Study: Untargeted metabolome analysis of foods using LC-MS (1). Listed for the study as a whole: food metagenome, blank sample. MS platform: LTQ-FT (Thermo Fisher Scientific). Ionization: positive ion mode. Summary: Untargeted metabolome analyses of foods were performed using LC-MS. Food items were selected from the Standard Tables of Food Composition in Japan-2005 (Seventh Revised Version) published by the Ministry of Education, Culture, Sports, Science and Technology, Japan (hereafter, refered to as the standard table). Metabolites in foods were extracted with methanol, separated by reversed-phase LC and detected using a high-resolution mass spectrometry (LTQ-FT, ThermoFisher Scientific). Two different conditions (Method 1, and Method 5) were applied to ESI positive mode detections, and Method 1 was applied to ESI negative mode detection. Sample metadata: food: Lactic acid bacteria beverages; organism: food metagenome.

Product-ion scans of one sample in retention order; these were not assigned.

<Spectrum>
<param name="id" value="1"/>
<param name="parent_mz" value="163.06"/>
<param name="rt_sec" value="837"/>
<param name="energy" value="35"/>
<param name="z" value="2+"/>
<mzs>84.897 96.855 98.958 102.934 114.946 116.987 126.991 134.902 144.967</mzs>
<intensities>35 37 21 36 60 653 77 415 1000</intensities>
</Spectrum>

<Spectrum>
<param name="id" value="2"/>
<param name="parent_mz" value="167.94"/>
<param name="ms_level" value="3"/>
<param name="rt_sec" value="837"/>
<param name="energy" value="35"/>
<mzs>96.700 97.836 107.976 108.968 109.947 111.889 122.048 125.014 125.987 126.970 137.890 139.954 149.948</mzs>
<intensities>27 70 112 42 693 23 61 29 1000 183 222 55 463</intensities>
</Spectrum>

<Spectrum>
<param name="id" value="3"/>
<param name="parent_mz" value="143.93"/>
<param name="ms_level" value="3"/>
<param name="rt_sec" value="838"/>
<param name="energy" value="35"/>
<mzs>125.972</mzs>
<intensities>1000</intensities>
</Spectrum>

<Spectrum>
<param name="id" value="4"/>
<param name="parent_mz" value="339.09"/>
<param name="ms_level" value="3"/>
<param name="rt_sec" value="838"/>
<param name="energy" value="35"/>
<mzs>149.178 161.224 163.914 191.976 206.952 210.209 251.144 253.047 293.309 303.252 306.430 308.910 319.101 321.198</mzs>
<intensities>92 75 508 578 60 273 84 143 1000 120 294 248 122 576</intensities>
</Spectrum>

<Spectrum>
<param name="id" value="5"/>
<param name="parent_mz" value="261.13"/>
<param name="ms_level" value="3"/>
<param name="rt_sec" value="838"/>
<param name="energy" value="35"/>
<mzs>80.904 175.049 188.975 190.981 205.374 207.228 212.728 219.084 225.220 233.305 243.160</mzs>
<intensities>182 108 39 86 42 81 56 1000 463 353 651</intensities>
</Spectrum>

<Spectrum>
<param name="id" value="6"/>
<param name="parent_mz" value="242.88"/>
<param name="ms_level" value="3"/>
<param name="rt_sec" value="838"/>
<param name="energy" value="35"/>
<mzs>144.141</mzs>
<intensities>1000</intensities>
</Spectrum>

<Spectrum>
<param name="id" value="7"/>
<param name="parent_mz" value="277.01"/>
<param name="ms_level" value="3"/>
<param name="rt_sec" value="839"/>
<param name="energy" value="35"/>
<mzs>96.797 131.907 203.067 217.065 228.895 230.922 234.899 241.137 247.155 247.920 249.169 251.542 258.140 259.191</mzs>
<intensities>90 45 82 117 81 215 141 34 62 58 676 35 68 1000</intensities>
</Spectrum>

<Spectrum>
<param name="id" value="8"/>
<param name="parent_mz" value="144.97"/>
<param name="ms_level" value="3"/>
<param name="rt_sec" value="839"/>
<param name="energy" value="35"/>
<mzs>57.014 70.863 72.855 81.011 82.951 84.991 87.042 98.894 100.988 102.771 108.822 114.875 116.990 126.969</mzs>
<intensities>22 400 31 42 54 637 26 733 67 41 41 263 140 1000</intensities>
</Spectrum>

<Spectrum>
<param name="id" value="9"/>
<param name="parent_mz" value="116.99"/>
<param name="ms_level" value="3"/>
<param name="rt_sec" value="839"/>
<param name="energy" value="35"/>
<mzs>68.992 70.603 80.864 98.992</mzs>
<intensities>446 177 61 1000</intensities>
</Spectrum>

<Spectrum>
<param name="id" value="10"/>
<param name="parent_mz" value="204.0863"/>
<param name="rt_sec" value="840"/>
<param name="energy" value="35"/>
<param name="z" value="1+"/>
<mzs>83.929 84.947 95.963 96.973 113.990 125.947 126.931 138.021 143.928 144.996 149.963 156.052 162.025 162.959 168.003 174.002 185.980 187.060</mzs>
<intensities>65 46 82 30 414 604 87 179 1000 200 89 230 55 27 865 48 564 42</intensities>
</Spectrum>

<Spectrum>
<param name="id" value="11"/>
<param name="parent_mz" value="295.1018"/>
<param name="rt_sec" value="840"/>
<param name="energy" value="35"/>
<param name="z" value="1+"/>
<mzs>133.065 144.914 162.838 166.138 175.098 187.033 195.043 199.106 200.126 205.037 214.197 216.971 219.132 220.265 220.894 223.168 228.879 234.884 240.920 246.828 249.108 250.299 253.011 259.171 264.899 276.142 277.167</mzs>
<intensities>41 83 146 24 28 26 39 29 45 57 37 213 21 23 21 40 156 216 137 26 48 21 56 779 52 206 1000</intensities>
</Spectrum>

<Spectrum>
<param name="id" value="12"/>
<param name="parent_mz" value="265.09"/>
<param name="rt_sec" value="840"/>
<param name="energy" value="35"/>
<mzs>133.017 147.054 160.943 163.044 169.195 176.915 180.940 182.010 184.137 186.947 198.980 201.124 203.205 205.150 209.211 219.012 229.047 235.069 247.037 259.292</mzs>
<intensities>31 50 36 36 21 23 24 27 27 47 35 37 30 79 36 134 298 97 1000 59</intensities>
</Spectrum>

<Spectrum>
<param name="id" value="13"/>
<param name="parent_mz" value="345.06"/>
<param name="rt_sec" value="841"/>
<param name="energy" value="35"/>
<mzs>127.130 131.938 168.122 173.071 182.999 193.158 194.079 199.159 201.224 219.014 229.068 234.060 235.150 237.042 255.127 263.019 265.252 271.023 276.860 283.981 285.032 291.344 296.929 299.162 302.932 308.770 326.090 327.207 335.063</mzs>
<intensities>22 25 37 93 183 86 27 27 110 151 22 49 20 20 122 209 81 196 27 71 134 112 61 132 37 273 358 1000 27</intensities>
</Spectrum>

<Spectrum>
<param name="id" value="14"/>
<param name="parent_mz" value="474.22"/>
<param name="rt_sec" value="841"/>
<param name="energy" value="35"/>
<mzs>145.036 162.938 180.925 258.138 271.049 276.135 288.250 289.043 294.107 306.708 311.872 325.102 342.991 345.188 362.147 363.146 383.112 424.092 446.114 455.462 456.263 461.891 464.291 464.921</mzs>
<intensities>33 343 55 43 47 25 24 147 214 91 416 1000 709 36 137 58 37 34 47 54 297 36 44 29</intensities>
</Spectrum>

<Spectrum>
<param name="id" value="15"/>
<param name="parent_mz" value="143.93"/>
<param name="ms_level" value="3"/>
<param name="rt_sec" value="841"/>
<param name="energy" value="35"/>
<mzs>83.946 126.015</mzs>
<intensities>22 1000</intensities>
</Spectrum>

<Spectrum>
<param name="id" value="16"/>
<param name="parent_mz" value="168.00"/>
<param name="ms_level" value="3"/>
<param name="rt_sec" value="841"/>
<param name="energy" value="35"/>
<mzs>98.049 98.783 107.983 109.052 109.984 122.108 123.807 125.979 126.877 137.978 150.020</mzs>
<intensities>45 42 31 25 628 90 47 1000 33 152 454</intensities>
</Spectrum>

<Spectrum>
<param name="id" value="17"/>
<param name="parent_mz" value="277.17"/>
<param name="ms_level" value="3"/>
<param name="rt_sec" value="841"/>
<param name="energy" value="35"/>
<mzs>95.080 108.594 127.055 132.261 164.938 167.146 177.132 203.070 217.240 221.141 229.013 231.156 241.241 247.317 248.054 249.099 259.203</mzs>
<intensities>89 43 53 62 36 120 39 86 36 241 111 120 214 71 46 698 1000</intensities>
</Spectrum>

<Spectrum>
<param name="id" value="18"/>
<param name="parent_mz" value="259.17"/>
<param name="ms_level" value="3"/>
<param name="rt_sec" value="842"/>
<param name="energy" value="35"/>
<mzs>85.163 150.878 185.049 199.021 205.180 211.084 213.100 217.440 222.948 231.197 241.058</mzs>
<intensities>192 335 354 341 118 156 213 370 218 1000 204</intensities>
</Spectrum>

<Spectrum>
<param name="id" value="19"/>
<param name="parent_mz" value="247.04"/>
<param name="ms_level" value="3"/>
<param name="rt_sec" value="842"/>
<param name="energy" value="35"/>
<mzs>159.122 163.115 164.982 176.021 176.928 178.927 201.999 203.011 205.036 211.161 219.131 228.831</mzs>
<intensities>89 68 199 102 135 385 126 141 604 290 750 1000</intensities>
</Spectrum>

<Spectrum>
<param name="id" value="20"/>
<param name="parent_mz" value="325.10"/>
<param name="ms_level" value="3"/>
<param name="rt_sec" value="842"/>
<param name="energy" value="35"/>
<mzs>144.512 163.175 166.727 288.645</mzs>
<intensities>261 1000 312 743</intensities>
</Spectrum>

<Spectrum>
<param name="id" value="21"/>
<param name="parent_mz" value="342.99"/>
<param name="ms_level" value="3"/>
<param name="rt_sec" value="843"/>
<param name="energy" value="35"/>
<mzs>180.486 324.696</mzs>
<intensities>136 1000</intensities>
</Spectrum>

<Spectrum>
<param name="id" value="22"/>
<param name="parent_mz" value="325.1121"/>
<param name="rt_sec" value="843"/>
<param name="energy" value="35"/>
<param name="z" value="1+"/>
<mzs>126.960 134.988 145.020 162.948 195.018 216.913 229.027 240.931 246.876 253.001 257.881 258.915 268.201 271.038 276.999 288.883 295.088 307.020</mzs>
<intensities>50 58 99 191 29 51 91 71 48 74 31 194 70 245 29 1000 34 325</intensities>
</Spectrum>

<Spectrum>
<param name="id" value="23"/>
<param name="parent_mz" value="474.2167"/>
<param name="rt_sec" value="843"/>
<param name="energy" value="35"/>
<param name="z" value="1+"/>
<mzs>144.873 162.839 288.792 293.938 306.775 311.904 324.916 342.890 437.050 456.077</mzs>
<intensities>37 262 83 184 70 266 1000 504 22 181</intensities>
</Spectrum>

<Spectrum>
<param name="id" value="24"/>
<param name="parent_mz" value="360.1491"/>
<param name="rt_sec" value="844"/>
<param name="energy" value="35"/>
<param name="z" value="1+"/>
<mzs>144.962 162.919 179.930 198.086 289.021 306.966 323.380 324.882 342.724</mzs>
<intensities>25 22 38 24 106 70 21 1000 685</intensities>
</Spectrum>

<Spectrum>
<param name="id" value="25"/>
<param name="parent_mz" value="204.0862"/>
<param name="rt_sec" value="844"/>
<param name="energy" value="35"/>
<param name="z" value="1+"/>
<mzs>60.021 83.986 84.941 95.931 98.045 108.986 113.943 125.958 126.930 138.007 143.952 145.033 149.943 156.005 162.007 163.055 167.972 174.032 186.061 187.069</mzs>
<intensities>21 70 37 82 20 21 501 687 112 267 969 207 78 225 66 27 1000 25 641 100</intensities>
</Spectrum>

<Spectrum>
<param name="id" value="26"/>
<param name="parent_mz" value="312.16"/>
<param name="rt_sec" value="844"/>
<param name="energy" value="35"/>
<mzs>169.052 197.018 213.062 294.193</mzs>
<intensities>77 1000 302 93</intensities>
</Spectrum>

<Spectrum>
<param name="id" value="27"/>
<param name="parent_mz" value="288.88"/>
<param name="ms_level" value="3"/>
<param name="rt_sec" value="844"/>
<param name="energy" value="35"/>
<mzs>111.025 117.087 126.914 129.284 135.269 144.841 165.139 167.116 172.765 179.118 182.269 193.179 194.905 200.861 203.089 207.102 211.152 212.476 215.135 223.195 225.060 227.165 229.111 235.054 241.127 243.082 250.294 253.000 258.678 261.107 270.457 271.100</mzs>
<intensities>21 21 79 21 20 127 36 26 32 30 23 52 24 99 38 35 76 28 60 116 33 56 134 21 126 86 43 469 58 71 25 1000</intensities>
</Spectrum>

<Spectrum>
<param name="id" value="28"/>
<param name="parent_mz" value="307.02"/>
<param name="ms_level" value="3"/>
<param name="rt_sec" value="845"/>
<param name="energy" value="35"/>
<mzs>116.841 126.878 145.177 147.047 153.045 170.465 182.886 198.827 201.219 203.216 205.189 219.149 225.157 229.106 231.131 232.998 241.240 243.080 246.703 253.127 259.013 261.099 263.226 271.099 277.209 279.303 289.103</mzs>
<intensities>21 193 45 61 61 59 33 82 33 20 70 92 44 165 80 22 116 149 157 152 77 108 78 348 91 59 1000</intensities>
</Spectrum>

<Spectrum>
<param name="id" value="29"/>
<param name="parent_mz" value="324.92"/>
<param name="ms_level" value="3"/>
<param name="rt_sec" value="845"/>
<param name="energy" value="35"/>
<mzs>162.839 289.478</mzs>
<intensities>388 1000</intensities>
</Spectrum>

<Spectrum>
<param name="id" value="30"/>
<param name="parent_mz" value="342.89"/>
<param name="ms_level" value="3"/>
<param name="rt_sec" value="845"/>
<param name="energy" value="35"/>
<mzs>306.862 324.871</mzs>
<intensities>318 1000</intensities>
</Spectrum>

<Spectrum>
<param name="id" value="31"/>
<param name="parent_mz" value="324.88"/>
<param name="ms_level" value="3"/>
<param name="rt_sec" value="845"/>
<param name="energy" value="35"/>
<mzs>163.069 235.113 258.886 289.008</mzs>
<intensities>63 158 134 1000</intensities>
</Spectrum>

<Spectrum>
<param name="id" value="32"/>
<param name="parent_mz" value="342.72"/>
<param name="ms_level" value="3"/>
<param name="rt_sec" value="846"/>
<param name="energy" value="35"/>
<mzs>124.803 133.935 145.230 233.833 264.063 270.177 282.143 288.873 296.213 297.271 300.282 324.168</mzs>
<intensities>171 63 234 238 353 106 414 148 439 106 206 1000</intensities>
</Spectrum>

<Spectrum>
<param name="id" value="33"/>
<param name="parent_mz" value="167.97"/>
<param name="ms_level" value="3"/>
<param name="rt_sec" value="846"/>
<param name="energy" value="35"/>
<mzs>80.762 97.955 109.934 122.069 125.950 127.062 137.964 139.883 149.840</mzs>
<intensities>33 28 726 117 1000 51 203 34 615</intensities>
</Spectrum>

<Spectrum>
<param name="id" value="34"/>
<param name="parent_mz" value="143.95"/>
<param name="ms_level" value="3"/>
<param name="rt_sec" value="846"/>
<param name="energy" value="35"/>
<mzs>126.026</mzs>
<intensities>1000</intensities>
</Spectrum>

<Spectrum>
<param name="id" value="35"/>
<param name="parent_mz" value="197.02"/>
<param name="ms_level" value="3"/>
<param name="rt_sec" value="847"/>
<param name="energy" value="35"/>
<mzs>125.967 139.329 169.049</mzs>
<intensities>193 34 1000</intensities>
</Spectrum>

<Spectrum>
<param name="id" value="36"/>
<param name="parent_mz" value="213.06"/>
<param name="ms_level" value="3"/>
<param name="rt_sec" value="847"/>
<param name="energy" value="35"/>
<mzs>69.866 115.935</mzs>
<intensities>165 1000</intensities>
</Spectrum>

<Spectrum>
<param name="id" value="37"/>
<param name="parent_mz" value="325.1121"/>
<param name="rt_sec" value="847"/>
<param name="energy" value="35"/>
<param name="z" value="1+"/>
<mzs>126.900 134.994 144.869 162.807 195.032 199.019 216.894 229.072 240.994 246.960 253.076 258.264 258.901 268.169 269.163 271.104 288.911 294.982 306.964</mzs>
<intensities>93 57 119 224 22 23 42 84 88 64 78 53 176 36 27 256 1000 32 309</intensities>
</Spectrum>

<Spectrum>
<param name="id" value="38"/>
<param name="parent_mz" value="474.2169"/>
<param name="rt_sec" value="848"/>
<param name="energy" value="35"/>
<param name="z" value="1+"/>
<mzs>144.814 162.878 258.934 271.041 288.858 293.951 306.848 311.202 311.814 324.915 342.958 362.118 456.224</mzs>
<intensities>38 274 26 42 85 187 58 23 215 1000 546 23 131</intensities>
</Spectrum>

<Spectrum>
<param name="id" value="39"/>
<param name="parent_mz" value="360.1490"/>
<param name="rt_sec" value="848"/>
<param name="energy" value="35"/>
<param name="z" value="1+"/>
<mzs>162.812 179.883 198.000 258.838 276.723 289.077 306.310 307.047 324.237 324.902 341.397 342.218 342.876</mzs>
<intensities>34 57 25 22 70 98 26 76 95 1000 51 114 686</intensities>
</Spectrum>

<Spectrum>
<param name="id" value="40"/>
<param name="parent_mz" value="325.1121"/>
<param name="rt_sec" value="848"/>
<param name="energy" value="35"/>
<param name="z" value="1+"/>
<mzs>128.122 136.007 144.957 150.078 162.812 182.010 199.018 200.212 212.234 234.739 236.205 238.036 240.105 242.029 248.191 254.186 259.924 268.173 269.187 270.162 272.191 276.807 278.274 289.288 289.909 296.985 298.196 308.160</mzs>
<intensities>38 51 24 31 66 33 26 86 48 24 163 27 51 34 88 62 77 282 1000 238 101 49 47 40 281 24 28 299</intensities>
</Spectrum>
